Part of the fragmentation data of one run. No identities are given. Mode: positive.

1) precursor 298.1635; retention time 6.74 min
mz_values = [71.101, 72.971, 116.841, 147.087, 150.066, 161.063, 167.070, 186.870, 193.085, 198.983, 214.922, 218.002, 257.253, 259.883, 268.876, 281.912, 293.160, 298.163]
intensity_values = [0.075, 0.067, 0.094, 0.071, 0.060, 0.121, 0.263, 0.061, 0.192, 0.061, 0.060, 0.069, 0.091, 0.067, 0.061, 0.060, 0.063, 1.000]

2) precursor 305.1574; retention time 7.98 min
mz_values = [66.039, 66.920, 123.118, 137.009, 171.110, 183.058, 185.908, 223.032, 229.942, 234.982, 245.910, 261.184, 261.982, 262.850, 262.967, 263.894, 287.908, 305.155]
intensity_values = [0.069, 0.084, 0.089, 0.089, 0.080, 0.074, 0.075, 0.077, 0.069, 0.075, 0.074, 0.067, 0.067, 0.075, 0.079, 0.152, 0.095, 1.000]

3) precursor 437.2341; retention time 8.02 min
mz_values = [231.120, 282.887, 285.047, 286.079, 292.831, 308.142, 317.846, 341.906, 355.902, 357.350, 359.425, 362.382, 374.928, 380.742, 415.215, 419.288, 430.938, 437.240]
intensity_values = [0.053, 0.048, 0.048, 0.053, 0.054, 0.053, 0.058, 0.062, 0.061, 0.117, 0.064, 0.060, 0.061, 0.049, 0.055, 0.050, 0.054, 1.000]

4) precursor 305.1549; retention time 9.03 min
mz_values = [57.997, 159.116, 161.864, 180.852, 189.840, 191.172, 191.877, 198.857, 211.001, 222.801, 227.880, 233.147, 245.887, 246.933, 268.970, 272.190, 303.144, 305.157]
intensity_values = [0.076, 0.058, 0.067, 0.070, 0.067, 0.074, 0.070, 0.062, 0.090, 0.067, 0.060, 0.065, 0.073, 0.062, 0.124, 0.064, 0.058, 1.000]

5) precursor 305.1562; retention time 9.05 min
mz_values = [115.030, 126.065, 151.127, 154.975, 192.244, 195.982, 236.882, 245.896, 250.943, 255.055, 264.890, 265.996, 272.196, 276.283, 277.854, 289.228, 303.136, 305.156]
intensity_values = [0.069, 0.076, 0.067, 0.087, 0.069, 0.086, 0.074, 0.071, 0.067, 0.084, 0.069, 0.081, 0.074, 0.104, 0.076, 0.087, 0.074, 1.000]

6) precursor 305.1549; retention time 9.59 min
mz_values = [176.080, 177.947, 177.971, 198.806, 207.056, 219.174, 237.873, 244.030, 245.897, 258.042, 263.005, 263.896, 270.164, 280.868, 281.915, 291.021, 303.202, 305.157]
intensity_values = [0.049, 0.044, 0.054, 0.053, 0.048, 0.050, 0.049, 0.052, 0.044, 0.051, 0.045, 0.127, 0.053, 0.060, 0.107, 0.049, 0.053, 1.000]

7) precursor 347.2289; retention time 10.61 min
mz_values = [107.084, 189.987, 192.218, 215.082, 219.185, 253.195, 275.747, 279.301, 310.839, 312.220, 312.835, 315.393, 325.859, 329.047, 331.209, 331.235, 333.917, 347.230]
intensity_values = [0.049, 0.063, 0.042, 0.048, 0.049, 0.050, 0.040, 0.045, 0.046, 0.053, 0.050, 0.053, 0.044, 0.043, 0.047, 0.044, 0.041, 1.000]

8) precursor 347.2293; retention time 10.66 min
mz_values = [134.977, 147.063, 162.878, 178.967, 215.147, 233.062, 249.211, 258.045, 284.773, 291.887, 301.890, 301.987, 317.929, 325.835, 330.269, 338.069, 345.258, 347.230]
intensity_values = [0.031, 0.028, 0.031, 0.029, 0.029, 0.029, 0.029, 0.030, 0.028, 0.029, 0.035, 0.035, 0.028, 0.028, 0.035, 0.028, 0.028, 1.000]

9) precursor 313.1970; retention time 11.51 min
mz_values = [100.020, 130.974, 158.020, 159.952, 201.046, 226.141, 240.973, 246.904, 258.854, 271.254, 273.903, 282.808, 288.940, 297.724, 299.127, 311.171, 311.279, 313.197]
intensity_values = [0.060, 0.068, 0.069, 0.060, 0.069, 0.062, 0.066, 0.060, 0.077, 0.099, 0.063, 0.060, 0.065, 0.068, 0.060, 0.102, 0.170, 1.000]

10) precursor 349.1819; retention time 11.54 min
mz_values = [57.977, 60.056, 71.908, 161.117, 170.120, 208.881, 216.093, 233.062, 252.869, 266.840, 269.980, 280.863, 283.096, 283.330, 326.924, 329.226, 347.658, 349.181]
intensity_values = [0.078, 0.071, 0.106, 0.095, 0.071, 0.072, 0.069, 0.072, 0.069, 0.102, 0.078, 0.081, 0.092, 0.094, 0.087, 0.074, 0.074, 1.000]

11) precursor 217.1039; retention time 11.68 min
mz_values = [129.845, 130.013, 132.943, 141.963, 143.983, 158.922, 158.967, 161.090, 163.079, 172.825, 175.062, 175.974, 177.019, 187.963, 193.012, 211.210, 215.257, 217.106]
intensity_values = [0.037, 0.047, 0.048, 0.043, 0.075, 0.041, 0.037, 0.055, 0.041, 0.038, 0.044, 0.041, 0.046, 0.038, 0.055, 0.049, 0.116, 1.000]

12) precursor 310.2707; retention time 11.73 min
mz_values = [63.898, 152.950, 158.960, 162.937, 163.038, 213.018, 213.879, 226.893, 237.237, 249.124, 258.871, 277.174, 308.193, 310.271]
intensity_values = [0.059, 0.070, 0.049, 0.058, 0.046, 0.054, 0.046, 0.046, 0.046, 0.070, 0.048, 0.052, 0.055, 1.000]

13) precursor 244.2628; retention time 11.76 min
mz_values = [98.060, 117.056, 130.158, 165.154, 174.125, 179.167, 183.811, 205.898, 213.914, 217.219, 224.874, 226.254, 227.139, 242.143, 242.283, 244.262]
intensity_values = [0.025, 0.033, 0.033, 0.033, 0.025, 0.030, 0.026, 0.029, 0.035, 0.030, 0.028, 0.026, 0.030, 0.030, 0.186, 1.000]

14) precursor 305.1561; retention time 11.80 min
mz_values = [93.870, 122.079, 150.150, 174.021, 197.898, 208.241, 214.969, 217.903, 219.112, 224.239, 234.925, 238.763, 265.091, 280.875, 280.964, 283.921, 301.020, 305.157]
intensity_values = [0.034, 0.034, 0.045, 0.038, 0.039, 0.034, 0.051, 0.039, 0.035, 0.034, 0.037, 0.035, 0.043, 0.061, 0.037, 0.038, 0.036, 1.000]

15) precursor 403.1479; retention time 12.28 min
mz_values = [146.979, 229.885, 243.880, 253.113, 270.199, 292.870, 311.165, 329.014, 355.825, 361.119, 361.422, 376.209, 386.474, 387.386, 388.809, 393.948, 401.191, 403.149]
intensity_values = [0.046, 0.053, 0.047, 0.046, 0.045, 0.045, 0.047, 0.048, 0.046, 0.053, 0.053, 0.046, 0.069, 0.070, 0.046, 0.046, 0.048, 1.000]

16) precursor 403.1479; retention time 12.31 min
mz_values = [125.161, 176.931, 187.993, 202.927, 209.120, 223.161, 237.909, 282.761, 287.858, 302.360, 308.070, 322.677, 346.101, 355.949, 357.306, 395.870, 400.482, 403.147]
intensity_values = [0.041, 0.041, 0.044, 0.045, 0.041, 0.055, 0.052, 0.042, 0.044, 0.045, 0.044, 0.060, 0.043, 0.043, 0.067, 0.051, 0.052, 1.000]

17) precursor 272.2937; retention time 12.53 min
mz_values = [70.052, 95.081, 128.950, 140.103, 158.959, 159.193, 176.972, 178.954, 181.075, 201.928, 210.944, 236.942, 239.961, 240.103, 254.291, 255.959, 270.317, 272.293]
intensity_values = [0.074, 0.069, 0.066, 0.064, 0.122, 0.057, 0.070, 0.081, 0.055, 0.066, 0.059, 0.060, 0.076, 0.062, 0.070, 0.055, 0.331, 1.000]

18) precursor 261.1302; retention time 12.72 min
mz_values = [57.068, 61.924, 145.059, 162.972, 171.170, 177.158, 178.049, 203.835, 208.059, 208.180, 213.142, 217.868, 225.967, 226.044, 247.063, 252.021, 259.187, 261.130]
intensity_values = [0.017, 0.018, 0.021, 0.020, 0.019, 0.016, 0.018, 0.016, 0.017, 0.019, 0.017, 0.016, 0.019, 0.016, 0.020, 0.017, 0.018, 1.000]

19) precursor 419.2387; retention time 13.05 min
mz_values = [98.950, 149.018, 155.856, 157.068, 291.880, 293.215, 293.832, 321.206, 324.098, 349.218, 350.202, 372.137, 391.853, 394.853, 400.374, 417.170, 417.242, 419.242]
intensity_values = [0.060, 0.066, 0.068, 0.075, 0.071, 0.057, 0.063, 0.091, 0.065, 0.100, 0.071, 0.105, 0.092, 0.058, 0.078, 0.071, 0.062, 1.000]

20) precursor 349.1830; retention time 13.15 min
mz_values = [123.077, 147.053, 175.915, 198.861, 202.773, 208.875, 211.932, 272.981, 279.903, 289.890, 290.860, 291.057, 291.200, 294.685, 306.064, 306.918, 333.738, 349.182]
intensity_values = [0.051, 0.052, 0.064, 0.073, 0.053, 0.053, 0.053, 0.049, 0.074, 0.049, 0.056, 0.067, 0.063, 0.080, 0.055, 0.049, 0.050, 1.000]

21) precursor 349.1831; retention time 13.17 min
mz_values = [53.005, 86.097, 115.971, 147.068, 181.047, 207.044, 265.816, 272.983, 273.978, 274.973, 281.193, 313.014, 325.880, 327.895, 338.236, 344.735, 345.057, 349.181]
intensity_values = [0.064, 0.056, 0.056, 0.056, 0.060, 0.059, 0.061, 0.096, 0.062, 0.057, 0.060, 0.066, 0.073, 0.066, 0.061, 0.066, 0.064, 1.000]

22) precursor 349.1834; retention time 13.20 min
mz_values = [113.002, 118.074, 124.905, 144.968, 162.847, 228.917, 235.138, 263.134, 267.862, 272.982, 274.987, 287.868, 301.060, 305.170, 323.675, 333.161, 338.080, 349.180]
intensity_values = [0.033, 0.032, 0.034, 0.034, 0.033, 0.038, 0.035, 0.039, 0.032, 0.039, 0.053, 0.035, 0.034, 0.041, 0.033, 0.037, 0.040, 1.000]

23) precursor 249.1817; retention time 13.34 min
mz_values = [100.048, 107.086, 111.081, 124.110, 130.924, 135.117, 137.115, 150.130, 152.148, 153.122, 155.079, 155.138, 190.932, 208.203, 209.186, 230.885, 243.240, 249.182]
intensity_values = [0.076, 0.169, 0.088, 0.066, 0.081, 0.120, 0.094, 0.075, 0.086, 0.117, 0.068, 0.078, 0.097, 0.126, 0.070, 0.081, 0.083, 1.000]

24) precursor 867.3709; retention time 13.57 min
mz_values = [190.877, 286.933, 312.951, 318.294, 341.230, 369.951, 428.525, 440.369, 450.779, 453.167, 454.173, 454.760, 455.166, 457.172, 563.348, 594.729, 731.400, 783.997]
intensity_values = [0.047, 0.028, 0.032, 0.033, 0.033, 0.033, 0.030, 0.033, 0.030, 1.000, 0.365, 0.029, 0.151, 0.038, 0.040, 0.030, 0.034, 0.030]

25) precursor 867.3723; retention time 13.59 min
mz_values = [175.865, 186.168, 245.164, 317.960, 333.062, 351.101, 355.730, 373.853, 375.656, 453.165, 453.944, 454.170, 454.243, 455.166, 456.169, 617.106, 621.108, 685.038]
intensity_values = [0.025, 0.027, 0.025, 0.033, 0.022, 0.027, 0.033, 0.023, 0.023, 1.000, 0.029, 0.259, 0.023, 0.126, 0.042, 0.022, 0.024, 0.026]

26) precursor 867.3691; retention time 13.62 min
mz_values = [252.271, 328.981, 330.843, 337.403, 356.922, 395.023, 395.133, 437.193, 453.167, 454.115, 454.167, 454.917, 455.165, 456.173, 627.873, 653.118, 833.839, 855.361]
intensity_values = [0.041, 0.034, 0.034, 0.031, 0.034, 0.035, 0.044, 0.038, 1.000, 0.039, 0.252, 0.033, 0.119, 0.066, 0.052, 0.050, 0.040, 0.033]

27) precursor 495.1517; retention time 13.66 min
mz_values = [123.092, 211.007, 242.062, 281.905, 295.150, 305.992, 310.131, 311.169, 355.934, 453.790, 459.172, 460.184, 461.169, 479.406, 483.201, 485.303, 493.400, 495.153]
intensity_values = [0.044, 0.057, 0.048, 0.042, 0.078, 0.042, 0.043, 0.048, 0.049, 0.048, 0.061, 0.051, 0.068, 0.059, 0.057, 0.045, 0.047, 1.000]

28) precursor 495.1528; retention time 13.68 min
mz_values = [143.110, 214.167, 226.952, 245.094, 282.139, 295.150, 297.875, 419.338, 423.195, 437.205, 439.126, 454.129, 460.419, 461.179, 474.278, 476.447, 477.430, 495.152]
intensity_values = [0.066, 0.054, 0.060, 0.053, 0.053, 0.054, 0.066, 0.053, 0.062, 0.058, 0.057, 0.060, 0.066, 0.052, 0.054, 0.052, 0.055, 1.000]

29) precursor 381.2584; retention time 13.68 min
mz_values = [77.971, 139.987, 145.967, 171.067, 173.074, 193.000, 201.820, 239.154, 240.032, 252.044, 312.090, 340.959, 361.259, 381.257]
intensity_values = [0.067, 0.070, 0.062, 0.090, 0.070, 0.062, 0.069, 0.079, 0.063, 0.062, 0.063, 0.067, 0.074, 1.000]

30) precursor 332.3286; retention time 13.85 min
mz_values = [102.950, 112.076, 132.954, 157.019, 215.086, 216.050, 235.955, 240.272, 248.229, 266.198, 270.924, 273.933, 284.811, 303.369, 308.868, 325.875, 330.797, 332.330]
intensity_values = [0.066, 0.054, 0.054, 0.061, 0.073, 0.071, 0.061, 0.100, 0.059, 0.053, 0.054, 0.054, 0.054, 0.059, 0.054, 0.071, 0.063, 1.000]

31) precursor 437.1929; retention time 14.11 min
mz_values = [83.044, 84.079, 149.059, 163.150, 184.213, 185.081, 187.079, 214.866, 283.272, 303.105, 309.731, 315.906, 339.347, 357.355, 359.359, 419.359, 421.355, 437.193]
intensity_values = [0.064, 0.096, 0.077, 0.068, 0.064, 0.061, 0.067, 0.071, 0.061, 0.066, 0.064, 0.066, 0.064, 0.226, 0.116, 0.075, 0.153, 1.000]

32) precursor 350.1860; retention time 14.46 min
mz_values = [158.027, 163.104, 166.181, 203.110, 219.170, 236.874, 240.200, 283.960, 285.209, 292.185, 296.710, 307.852, 309.881, 327.902, 338.691, 350.182]
intensity_values = [0.306, 0.366, 0.665, 0.328, 0.299, 0.493, 0.328, 0.284, 0.314, 0.314, 0.403, 0.366, 0.299, 0.373, 0.336, 1.000]

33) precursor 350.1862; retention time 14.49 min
mz_values = [147.116, 230.094, 235.136, 249.142, 252.243, 256.299, 287.750, 294.176, 306.915, 312.825, 318.099, 323.768, 326.866, 331.050, 331.134, 348.193, 348.263, 350.185]
intensity_values = [0.196, 0.183, 0.196, 0.169, 0.178, 0.169, 0.247, 0.196, 0.201, 0.178, 0.192, 0.233, 0.201, 0.169, 0.201, 0.183, 0.206, 1.000]

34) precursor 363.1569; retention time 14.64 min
mz_values = [146.976, 158.965, 164.105, 213.916, 226.953, 253.066, 257.131, 287.905, 294.142, 294.870, 301.807, 315.195, 319.091, 325.224, 330.377, 343.337, 360.244, 363.157]
intensity_values = [0.067, 0.069, 0.070, 0.067, 0.105, 0.069, 0.070, 0.067, 0.070, 0.069, 0.075, 0.088, 0.103, 0.072, 0.100, 0.075, 0.065, 1.000]

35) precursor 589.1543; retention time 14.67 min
mz_values = [248.159, 281.010, 295.158, 349.690, 389.161, 423.903, 437.179, 470.509, 515.197, 518.204, 521.985, 551.189, 553.162, 554.947, 566.499, 586.955, 587.155, 589.153]
intensity_values = [0.072, 0.075, 0.061, 0.055, 0.055, 0.062, 0.052, 0.054, 0.076, 0.055, 0.055, 0.114, 0.113, 0.064, 0.060, 0.062, 0.918, 1.000]

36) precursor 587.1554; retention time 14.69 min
mz_values = [129.999, 183.029, 238.858, 245.945, 262.750, 269.124, 276.087, 289.965, 403.144, 404.794, 416.039, 455.198, 465.339, 519.011, 519.279, 553.181, 565.083, 587.155]
intensity_values = [0.072, 0.052, 0.058, 0.054, 0.053, 0.052, 0.060, 0.059, 0.053, 0.069, 0.083, 0.059, 0.063, 0.053, 0.054, 0.069, 0.059, 1.000]

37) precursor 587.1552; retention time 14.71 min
mz_values = [173.073, 214.861, 227.991, 240.930, 258.099, 289.141, 319.136, 345.106, 347.235, 387.160, 397.222, 437.197, 442.318, 449.779, 538.160, 541.837, 585.447, 587.153]
intensity_values = [0.129, 0.073, 0.078, 0.086, 0.073, 0.069, 0.069, 0.078, 0.068, 0.069, 0.073, 0.101, 0.071, 0.073, 0.071, 0.076, 0.076, 1.000]

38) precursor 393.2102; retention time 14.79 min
mz_values = [81.979, 137.976, 219.070, 232.916, 276.154, 307.040, 325.113, 326.406, 328.906, 349.200, 350.987, 351.174, 362.202, 374.247, 384.677, 390.296, 391.268, 393.211]
intensity_values = [0.082, 0.078, 0.101, 0.078, 0.078, 0.080, 0.077, 0.085, 0.100, 0.078, 0.085, 0.077, 0.114, 0.075, 0.096, 0.203, 0.126, 1.000]

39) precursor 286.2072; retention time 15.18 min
mz_values = [127.148, 130.963, 147.017, 167.070, 181.090, 194.869, 199.879, 217.098, 219.899, 231.073, 236.003, 239.228, 243.886, 246.861, 283.881, 284.293, 286.208]
intensity_values = [0.398, 0.336, 0.359, 0.320, 0.273, 0.281, 0.297, 0.383, 0.297, 0.453, 0.305, 0.289, 0.211, 0.367, 0.484, 0.344, 1.000]

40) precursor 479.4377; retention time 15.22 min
mz_values = [114.855, 151.034, 166.084, 214.164, 262.093, 321.328, 330.844, 337.652, 405.368, 421.367, 422.363, 423.367, 461.427, 462.431, 463.434, 476.793, 477.418, 479.440]
intensity_values = [0.043, 0.064, 0.056, 0.049, 0.044, 0.230, 0.044, 0.044, 0.043, 0.045, 0.071, 0.073, 0.281, 0.102, 0.050, 0.044, 0.055, 1.000]

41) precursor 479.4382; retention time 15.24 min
mz_values = [60.015, 125.107, 151.039, 225.142, 321.326, 322.327, 346.835, 402.939, 418.370, 421.356, 423.339, 423.369, 445.531, 461.425, 462.431, 463.431, 477.274, 479.438]
intensity_values = [0.049, 0.043, 0.243, 0.059, 0.173, 0.067, 0.046, 0.045, 0.041, 0.053, 0.047, 0.045, 0.051, 0.145, 0.182, 0.051, 0.054, 1.000]

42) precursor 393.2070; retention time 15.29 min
mz_values = [75.889, 119.091, 173.079, 182.897, 189.151, 218.258, 232.175, 235.169, 243.128, 277.090, 286.169, 305.146, 348.824, 349.014, 350.913, 366.247, 378.324, 393.208]
intensity_values = [0.094, 0.094, 0.069, 0.097, 0.077, 0.104, 0.074, 0.066, 0.078, 0.074, 0.068, 0.084, 0.071, 0.078, 0.069, 0.088, 0.068, 1.000]

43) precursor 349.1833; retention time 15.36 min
mz_values = [101.080, 151.105, 152.018, 174.028, 199.975, 223.086, 256.876, 261.139, 264.871, 279.228, 281.902, 290.861, 308.136, 324.905, 328.005, 345.827, 347.248, 349.183]
intensity_values = [0.024, 0.025, 0.027, 0.023, 0.024, 0.031, 0.024, 0.027, 0.024, 0.023, 0.023, 0.041, 0.027, 0.023, 0.039, 0.023, 0.025, 1.000]

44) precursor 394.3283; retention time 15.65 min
mz_values = [58.012, 158.970, 173.092, 179.887, 191.054, 227.268, 259.977, 280.067, 328.683, 333.264, 338.139, 338.212, 355.871, 371.266, 383.971, 391.830, 392.313, 394.329]
intensity_values = [0.049, 0.055, 0.052, 0.060, 0.051, 0.055, 0.051, 0.054, 0.060, 0.048, 0.050, 0.057, 0.056, 0.056, 0.070, 0.061, 0.205, 1.000]

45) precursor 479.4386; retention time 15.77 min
mz_values = [187.093, 225.139, 321.327, 343.218, 351.830, 390.361, 393.923, 419.317, 421.361, 422.367, 423.374, 459.408, 460.521, 461.428, 462.434, 463.435, 477.421, 479.439]
intensity_values = [0.030, 0.070, 0.144, 0.028, 0.027, 0.028, 0.028, 0.028, 0.063, 0.052, 0.047, 0.053, 0.032, 0.241, 0.084, 0.046, 0.047, 1.000]

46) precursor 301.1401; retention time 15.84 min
mz_values = [83.906, 96.853, 147.119, 155.049, 172.917, 197.137, 212.043, 239.058, 245.221, 252.876, 257.035, 258.243, 259.046, 276.154, 277.939, 282.249, 285.960, 301.140]
intensity_values = [0.041, 0.040, 0.036, 0.043, 0.050, 0.037, 0.040, 0.050, 0.042, 0.050, 0.038, 0.037, 0.037, 0.043, 0.037, 0.046, 0.038, 1.000]

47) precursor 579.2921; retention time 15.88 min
mz_values = [118.913, 171.003, 208.864, 220.132, 229.146, 235.126, 246.157, 298.314, 300.908, 301.022, 301.140, 302.143, 303.128, 304.148, 339.721, 347.784, 523.395, 576.289]
intensity_values = [0.075, 0.081, 0.071, 0.082, 0.077, 0.109, 0.077, 0.077, 0.090, 0.079, 1.000, 0.206, 0.075, 0.075, 0.097, 0.082, 0.069, 0.079]

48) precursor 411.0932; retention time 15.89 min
mz_values = [149.022, 162.945, 179.948, 206.192, 227.862, 242.923, 243.178, 250.179, 281.187, 294.050, 298.215, 347.157, 354.973, 381.230, 395.308, 397.250, 409.187, 411.093]
intensity_values = [0.082, 0.099, 0.095, 0.088, 0.112, 0.101, 0.080, 0.091, 0.088, 0.121, 0.082, 0.095, 0.080, 0.093, 0.101, 0.080, 0.086, 1.000]

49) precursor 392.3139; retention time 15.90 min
mz_values = [149.013, 149.042, 151.041, 162.122, 193.155, 208.031, 223.062, 224.903, 277.090, 282.057, 298.088, 299.059, 300.156, 321.920, 348.111, 357.739, 390.295, 392.311]
intensity_values = [0.355, 0.481, 0.519, 0.370, 0.348, 0.333, 0.652, 0.370, 0.333, 0.481, 0.355, 0.511, 0.341, 0.355, 0.363, 0.378, 0.407, 1.000]

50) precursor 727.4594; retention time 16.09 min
mz_values = [226.951, 250.249, 277.213, 288.925, 301.132, 354.328, 375.727, 436.160, 439.058, 461.384, 482.762, 523.395, 634.850, 679.954, 685.434, 711.827, 723.541, 727.459]
intensity_values = [0.090, 0.067, 0.071, 0.099, 0.086, 0.071, 0.084, 0.073, 0.104, 0.119, 0.091, 0.088, 0.071, 0.084, 0.121, 0.084, 0.076, 1.000]

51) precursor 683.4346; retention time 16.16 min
mz_values = [178.989, 182.927, 232.916, 254.156, 293.184, 311.141, 421.234, 435.235, 441.218, 492.980, 547.002, 548.180, 553.346, 554.297, 597.330, 598.335, 637.185, 683.432]
intensity_values = [0.027, 0.025, 0.024, 0.026, 0.025, 0.026, 0.031, 0.025, 0.026, 0.025, 0.031, 0.025, 0.024, 0.026, 0.036, 0.027, 0.034, 1.000]

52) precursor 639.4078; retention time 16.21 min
mz_values = [129.066, 158.962, 231.079, 272.032, 277.844, 354.334, 414.905, 416.780, 436.216, 445.296, 506.784, 553.300, 590.787, 593.950, 608.179, 618.312, 636.950, 639.409]
intensity_values = [0.031, 0.030, 0.027, 0.027, 0.027, 0.025, 0.024, 0.026, 0.029, 0.024, 0.027, 0.025, 0.027, 0.029, 0.030, 0.030, 0.027, 1.000]

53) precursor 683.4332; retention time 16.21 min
mz_values = [164.028, 229.078, 295.890, 306.107, 307.861, 334.318, 345.229, 408.174, 429.343, 446.712, 469.320, 576.817, 585.680, 587.768, 590.453, 637.694, 665.503, 683.437]
intensity_values = [0.069, 0.065, 0.069, 0.067, 0.072, 0.070, 0.074, 0.070, 0.064, 0.072, 0.074, 0.074, 0.076, 0.069, 0.067, 0.076, 0.067, 1.000]

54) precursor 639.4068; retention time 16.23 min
mz_values = [99.087, 139.066, 158.961, 171.064, 226.956, 335.167, 354.326, 383.959, 447.095, 454.728, 474.730, 478.331, 507.134, 536.390, 563.837, 604.352, 637.433, 639.408]
intensity_values = [0.042, 0.033, 0.039, 0.035, 0.042, 0.034, 0.043, 0.042, 0.035, 0.034, 0.042, 0.040, 0.039, 0.038, 0.037, 0.041, 0.039, 1.000]

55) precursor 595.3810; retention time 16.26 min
mz_values = [156.070, 164.932, 226.953, 251.293, 252.879, 259.120, 297.236, 300.077, 351.872, 399.205, 453.226, 456.278, 492.551, 509.270, 510.279, 526.593, 593.571, 595.381]
intensity_values = [0.036, 0.077, 0.037, 0.042, 0.041, 0.035, 0.043, 0.038, 0.038, 0.036, 0.038, 0.043, 0.041, 0.036, 0.039, 0.039, 0.040, 1.000]

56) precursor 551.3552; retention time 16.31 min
mz_values = [155.067, 186.084, 287.152, 289.164, 309.663, 377.030, 385.944, 393.255, 465.248, 466.247, 475.234, 510.947, 514.471, 518.007, 542.104, 546.050, 549.352, 551.355]
intensity_values = [0.036, 0.034, 0.040, 0.030, 0.047, 0.029, 0.029, 0.036, 0.072, 0.060, 0.030, 0.039, 0.030, 0.031, 0.031, 0.030, 0.032, 1.000]

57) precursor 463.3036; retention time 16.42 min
mz_values = [135.113, 171.079, 221.099, 289.174, 298.277, 337.159, 361.684, 377.194, 378.182, 388.473, 393.191, 393.222, 401.251, 418.736, 461.284, 461.330, 461.792, 463.303]
intensity_values = [0.044, 0.043, 0.049, 0.041, 0.046, 0.048, 0.042, 0.043, 0.040, 0.041, 0.047, 0.068, 0.062, 0.059, 0.046, 0.043, 0.055, 1.000]

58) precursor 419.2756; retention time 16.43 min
mz_values = [112.046, 140.966, 143.044, 155.072, 165.111, 183.024, 194.116, 239.967, 267.791, 280.194, 281.909, 288.345, 290.916, 306.246, 359.209, 360.111, 365.993, 419.275]
intensity_values = [0.042, 0.046, 0.047, 0.046, 0.042, 0.046, 0.047, 0.044, 0.054, 0.047, 0.046, 0.056, 0.042, 0.042, 0.050, 0.042, 0.053, 1.000]

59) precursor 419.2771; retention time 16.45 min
mz_values = [104.963, 136.054, 149.020, 155.067, 171.056, 173.069, 197.160, 211.109, 293.141, 306.225, 310.104, 349.191, 383.250, 393.740, 403.336, 417.195, 417.333, 419.277]
intensity_values = [0.071, 0.051, 0.048, 0.057, 0.057, 0.061, 0.067, 0.050, 0.077, 0.055, 0.054, 0.054, 0.062, 0.052, 0.051, 0.067, 0.054, 1.000]

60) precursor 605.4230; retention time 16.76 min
mz_values = [134.970, 173.079, 185.127, 191.056, 194.113, 226.957, 262.850, 314.210, 360.265, 373.274, 421.350, 458.388, 466.217, 592.010, 602.515, 602.995, 603.429, 605.421]
intensity_values = [0.085, 0.091, 0.100, 0.073, 0.086, 0.070, 0.071, 0.070, 0.070, 0.081, 0.085, 0.073, 0.076, 0.076, 0.080, 0.091, 0.111, 1.000]

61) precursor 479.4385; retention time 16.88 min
mz_values = [71.039, 125.103, 126.113, 137.142, 168.059, 198.999, 209.048, 225.132, 286.192, 373.700, 421.361, 423.359, 441.303, 461.429, 462.433, 476.820, 477.335, 479.435]
intensity_values = [0.059, 0.058, 0.056, 0.057, 0.056, 0.063, 0.051, 0.072, 0.051, 0.059, 0.112, 0.131, 0.053, 0.464, 0.294, 0.053, 0.094, 1.000]

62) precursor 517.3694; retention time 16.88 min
mz_values = [369.228, 412.333, 421.382, 428.769, 431.179, 441.330, 449.323, 456.328, 486.333, 498.421, 515.295, 517.372]
intensity_values = [0.075, 0.066, 0.070, 0.085, 0.065, 0.088, 0.060, 0.094, 0.060, 0.068, 0.060, 1.000]

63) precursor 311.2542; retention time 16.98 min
mz_values = [99.024, 148.988, 165.054, 166.061, 190.998, 193.166, 227.015, 237.234, 249.173, 269.277, 275.043, 305.702, 308.762, 308.900, 309.123, 309.203, 309.271, 311.253]
intensity_values = [0.062, 0.074, 0.121, 0.077, 0.087, 0.067, 0.065, 0.080, 0.095, 0.065, 0.067, 0.067, 0.059, 0.079, 0.061, 1.000, 0.067, 0.841]

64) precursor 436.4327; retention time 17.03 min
mz_values = [141.093, 185.170, 283.280, 301.285, 319.302, 323.270, 329.328, 339.342, 357.351, 358.356, 359.352, 360.352, 367.195, 375.364, 384.289, 413.412, 419.419, 436.431]
intensity_values = [0.081, 0.083, 0.171, 0.167, 0.089, 0.088, 0.088, 0.230, 1.000, 0.201, 0.131, 0.096, 0.085, 0.113, 0.093, 0.121, 0.091, 0.161]

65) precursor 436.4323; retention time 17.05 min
mz_values = [127.150, 132.965, 157.123, 283.277, 284.282, 301.296, 302.289, 339.343, 340.340, 341.653, 357.353, 358.353, 359.353, 360.348, 375.361, 396.411, 412.256, 421.350]
intensity_values = [0.095, 0.087, 0.089, 0.225, 0.155, 0.174, 0.115, 0.416, 0.090, 0.087, 1.000, 0.397, 0.177, 0.087, 0.137, 0.120, 0.082, 0.142]

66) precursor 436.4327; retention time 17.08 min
mz_values = [155.126, 158.962, 183.208, 283.282, 301.223, 301.292, 302.973, 303.306, 315.309, 319.293, 339.344, 340.340, 345.986, 357.353, 358.352, 359.364, 375.371, 436.430]
intensity_values = [0.067, 0.065, 0.078, 0.065, 0.075, 0.254, 0.076, 0.068, 0.150, 0.083, 0.216, 0.113, 0.067, 1.000, 0.336, 0.095, 0.065, 0.103]

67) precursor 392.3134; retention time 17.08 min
mz_values = [133.101, 150.093, 157.081, 172.110, 193.100, 206.152, 207.163, 236.173, 252.019, 267.224, 275.182, 276.194, 277.191, 290.208, 374.101, 374.300, 375.307, 392.316]
intensity_values = [0.265, 0.237, 0.308, 0.242, 0.256, 0.223, 0.256, 0.218, 0.256, 0.270, 0.218, 0.967, 0.223, 0.228, 0.251, 0.270, 1.000, 0.697]

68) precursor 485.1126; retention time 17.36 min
mz_values = [119.037, 152.080, 167.009, 173.069, 197.112, 215.880, 338.867, 339.043, 351.241, 391.334, 413.936, 423.195, 435.057, 445.081, 468.893, 482.287, 482.794, 485.112]
intensity_values = [0.035, 0.036, 0.032, 0.046, 0.037, 0.033, 0.033, 0.034, 0.038, 0.039, 0.038, 0.053, 0.040, 0.036, 0.037, 0.032, 0.033, 1.000]

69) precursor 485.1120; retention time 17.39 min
mz_values = [142.996, 145.092, 216.152, 220.132, 238.972, 265.117, 303.140, 326.205, 358.368, 415.005, 423.265, 424.334, 447.267, 451.782, 482.291, 483.283, 483.419, 485.111]
intensity_values = [0.044, 0.051, 0.042, 0.048, 0.045, 0.046, 0.041, 0.039, 0.041, 0.043, 0.051, 0.039, 0.043, 0.040, 0.074, 0.039, 0.040, 1.000]

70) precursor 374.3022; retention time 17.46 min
mz_values = [121.874, 125.058, 147.118, 229.002, 245.898, 260.888, 278.905, 305.159, 306.256, 307.954, 315.166, 335.235, 346.793, 355.764, 368.941, 371.150, 372.157, 374.301]
intensity_values = [0.045, 0.049, 0.044, 0.047, 0.056, 0.056, 0.058, 0.152, 0.045, 0.048, 0.054, 0.044, 0.052, 0.050, 0.045, 0.055, 0.054, 1.000]

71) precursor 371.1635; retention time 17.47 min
mz_values = [67.049, 113.032, 184.889, 239.070, 264.249, 284.188, 301.133, 305.153, 329.270, 332.173, 354.324, 368.245, 368.405, 369.297, 371.162]
intensity_values = [0.406, 0.453, 0.358, 0.415, 0.340, 0.509, 0.396, 0.698, 0.377, 0.377, 0.406, 0.387, 0.302, 0.387, 1.000]

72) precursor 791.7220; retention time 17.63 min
mz_values = [97.102, 158.982, 184.895, 200.958, 243.948, 312.121, 320.860, 355.285, 362.930, 380.313, 404.778, 420.897, 450.835, 534.289, 615.458, 635.804, 787.479, 791.723]
intensity_values = [0.108, 0.100, 0.106, 0.091, 0.091, 0.087, 0.093, 0.089, 0.089, 0.093, 0.089, 0.115, 0.095, 0.089, 0.097, 0.100, 0.089, 1.000]

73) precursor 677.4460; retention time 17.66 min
mz_values = [158.974, 216.969, 311.211, 321.141, 327.312, 336.931, 421.366, 430.905, 443.406, 498.887, 521.466, 541.216, 594.637, 633.386, 640.987, 674.976, 675.534, 675.655]
intensity_values = [0.597, 0.537, 0.549, 0.561, 0.573, 1.000, 0.610, 0.976, 0.573, 0.597, 0.524, 0.537, 0.610, 0.573, 0.622, 0.671, 0.804, 0.646]

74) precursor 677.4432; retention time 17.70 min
mz_values = [158.962, 173.024, 234.001, 267.126, 311.882, 327.223, 392.306, 405.904, 452.319, 519.454, 613.406, 617.563, 633.407, 643.874, 674.511, 675.406, 675.641, 677.439]
intensity_values = [0.102, 0.098, 0.140, 0.113, 0.100, 0.104, 0.102, 0.091, 0.093, 0.109, 0.104, 0.098, 0.102, 0.091, 0.102, 0.091, 0.129, 1.000]

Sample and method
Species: Peltigera hymenina (lichen)
Acquired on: maXis
Preparation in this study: Lichen surface scraped with a needle, extracted with organic solvent (50:50 acetonitrile/water), analysed by UHPLC on a C18 column with Maxis Q-TOF, positive ESI, data-dependent MS/MS.
Method: UHPLC C18, Maxis Q-TOF, positive ESI
Material: lichen surface scrape
Extract: 50:50 acetonitrile/water
Data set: Peltigera sp Lichen Average Surface Scrape
MassIVE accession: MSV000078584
